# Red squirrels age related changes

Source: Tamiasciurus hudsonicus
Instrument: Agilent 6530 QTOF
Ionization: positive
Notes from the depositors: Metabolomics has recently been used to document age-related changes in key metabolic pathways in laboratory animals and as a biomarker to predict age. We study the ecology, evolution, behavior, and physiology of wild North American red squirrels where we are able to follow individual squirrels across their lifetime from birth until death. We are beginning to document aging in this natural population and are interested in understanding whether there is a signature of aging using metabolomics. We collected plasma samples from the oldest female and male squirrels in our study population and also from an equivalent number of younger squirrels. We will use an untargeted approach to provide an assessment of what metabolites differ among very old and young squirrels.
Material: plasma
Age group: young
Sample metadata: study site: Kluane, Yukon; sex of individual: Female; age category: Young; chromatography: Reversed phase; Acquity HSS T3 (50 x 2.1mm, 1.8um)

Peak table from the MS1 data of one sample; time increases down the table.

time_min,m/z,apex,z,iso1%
22.88,731.466,2.7e3,-,-
22.88,764.492,2.5e3,-,-
22.88,475.315,2.5e3,-,-
22.88,427.255,2.5e3,-,-
22.88,769.459,2.4e3,-,-
22.88,677.450,2.4e3,-,-
22.88,684.434,2.3e3,-,-
22.88,900.792,2.2e3,-,-
22.89,463.376,1.2e4,1,34
22.89,471.315,1.0e4,-,-
22.89,660.422,1.0e4,1,41
22.89,393.221,1.0e4,1,29
22.89,786.501,6.3e3,1,59
22.89,453.328,5.9e3,-,-
22.89,924.546,5.2e3,-,-
22.89,918.549,5.1e3,1,63
22.89,434.752,5.0e3,-,-
22.89,746.475,5.0e3,1,47
22.89,917.551,4.1e3,-,-
22.89,352.261,3.7e3,-,-
22.89,537.326,3.6e3,-,-
22.89,780.527,3.2e3,1,69
22.89,363.183,3.2e3,-,-
22.89,800.502,3.2e3,-,-
22.89,358.711,3.1e3,-,-
22.89,523.358,2.7e3,-,-
22.89,636.430,2.5e3,-,-
22.89,743.464,2.5e3,-,-
22.89,803.511,2.5e3,-,-
22.89,499.357,2.4e3,-,-
22.89,783.510,2.1e3,-,-
22.89,955.546,2.1e3,-,-
22.90,284.295,5.8e3,-,-
22.90,766.509,4.7e3,-,-
22.90,668.444,3.6e3,-,-
22.90,692.458,3.3e3,-,-
22.90,363.704,2.6e3,-,-
22.90,563.395,2.3e3,-,-
22.90,889.035,2.1e3,-,-
22.91,849.587,8.7e3,-,-
22.91,547.400,8.4e3,1,34
22.91,461.323,3.6e3,-,-
22.91,485.300,2.5e3,-,-
22.91,891.036,2.3e3,-,-
22.91,950.532,2.2e3,-,-
22.91,870.034,2.1e3,-,-
22.91,438.775,5.5e3,-,-
22.91,455.759,5.0e3,2,63
22.91,454.754,3.7e3,-,-
22.91,439.760,3.2e3,-,-
22.91,923.011,2.6e3,-,-
22.91,599.391,2.6e3,-,-
22.92,445.771,9.8e3,2,55
22.92,820.552,5.8e3,1,55
22.92,931.553,5.7e3,1,86
22.92,875.030,4.2e3,-,-
22.92,454.760,3.4e3,-,-
22.92,440.779,3.1e3,-,-
22.92,466.762,2.6e3,-,-
22.92,883.044,2.6e3,1,80
22.92,892.044,2.5e3,-,-
22.92,549.386,2.3e3,-,-
22.92,891.027,2.3e3,-,-
22.93,712.451,1.1e4,1,47
22.93,746.490,5.0e3,1,46
22.93,433.749,5.0e3,2,63
22.93,443.766,4.3e3,2,72
22.93,465.763,4.0e3,-,-
22.93,351.255,4.0e3,-,-
22.93,768.482,3.9e3,1,65
22.93,457.270,3.8e3,-,-
22.93,385.339,3.0e3,-,-
22.93,466.273,2.6e3,-,-
22.93,874.042,2.5e3,-,-
22.93,439.291,2.3e3,-,-
22.93,866.046,2.2e3,-,-
22.94,776.535,4.4e3,-,-
22.94,435.756,3.8e3,-,-
22.94,800.527,3.2e3,1,57
22.94,758.524,2.7e3,-,-
22.94,449.285,2.7e3,-,-
22.95,365.267,1.2e4,-,-
22.95,426.757,5.8e3,-,-
22.95,907.754,3.0e3,-,-
22.95,819.561,2.9e3,-,-
22.95,702.484,2.6e3,-,-
22.95,419.311,2.5e3,-,-
22.96,866.555,7.2e3,1,59
22.96,327.228,6.6e3,-,-
22.96,545.387,6.4e3,-,-
22.96,786.538,6.0e3,-,-
22.96,546.380,3.3e3,-,-
22.96,772.515,3.3e3,-,-
22.96,597.380,3.2e3,-,-
22.96,437.279,2.9e3,-,-
22.96,305.244,2.8e3,-,-
22.96,625.447,2.7e3,-,-
22.96,71.086,2.5e3,-,-
22.96,883.025,2.4e3,-,-
22.96,796.515,1.2e4,1,58
